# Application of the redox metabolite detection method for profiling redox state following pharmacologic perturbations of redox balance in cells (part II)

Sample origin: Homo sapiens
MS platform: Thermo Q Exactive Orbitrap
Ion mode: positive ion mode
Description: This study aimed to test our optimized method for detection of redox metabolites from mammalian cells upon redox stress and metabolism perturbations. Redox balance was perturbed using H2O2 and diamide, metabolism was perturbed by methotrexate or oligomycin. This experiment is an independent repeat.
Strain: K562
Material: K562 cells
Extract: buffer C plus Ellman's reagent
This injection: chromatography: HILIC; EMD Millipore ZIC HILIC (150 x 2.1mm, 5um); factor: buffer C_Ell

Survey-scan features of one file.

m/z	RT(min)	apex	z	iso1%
240.855	1.05	7.7e4	-	-
489.361	1.05	5.1e4	-	-
146.165	1.12	1.1e6	-	-
74.103	1.12	5.4e4	-	-
290.852	1.16	6.9e4	-	-
123.040	1.16	5.0e4	-	-
234.917	1.20	2.1e5	-	-
74.102	1.20	8.3e4	-	-
74.088	1.20	4.9e4	-	-
141.138	1.23	3.6e5	-	-
126.055	1.23	5.4e4	-	-
131.118	1.23	5.1e4	-	-
400.305	1.23	4.9e4	-	-
274.910	1.27	1.2e5	-	-
74.090	1.27	8.3e4	-	-
117.091	1.27	5.6e4	-	-
268.103	1.27	4.9e4	-	-
114.091	1.31	5.2e5	-	-
290.884	1.31	7.0e4	-	-
235.080	1.31	4.8e4	-	-
362.022	1.34	5.3e4	-	-
198.112	1.34	5.3e4	-	-
458.347	1.34	4.7e4	-	-
142.086	1.38	6.1e4	-	-
150.112	1.38	5.0e4	-	-
738.622	1.38	4.8e4	-	-
74.099	1.42	3.5e5	-	-
399.394	1.42	5.4e4	-	-
186.149	1.42	4.8e4	-	-
141.091	1.42	4.8e4	-	-
357.282	1.42	4.7e4	-	-
250.891	1.45	1.1e5	-	-
296.051	1.45	7.5e4	-	-
184.920	1.45	5.9e4	-	-
242.284	1.45	5.2e4	-	-
168.946	1.49	1.1e5	-	-
336.325	1.49	5.0e4	-	-
113.107	1.52	7.9e5	-	-
237.196	1.52	6.5e5	1	17
74.079	1.52	1.1e5	-	-
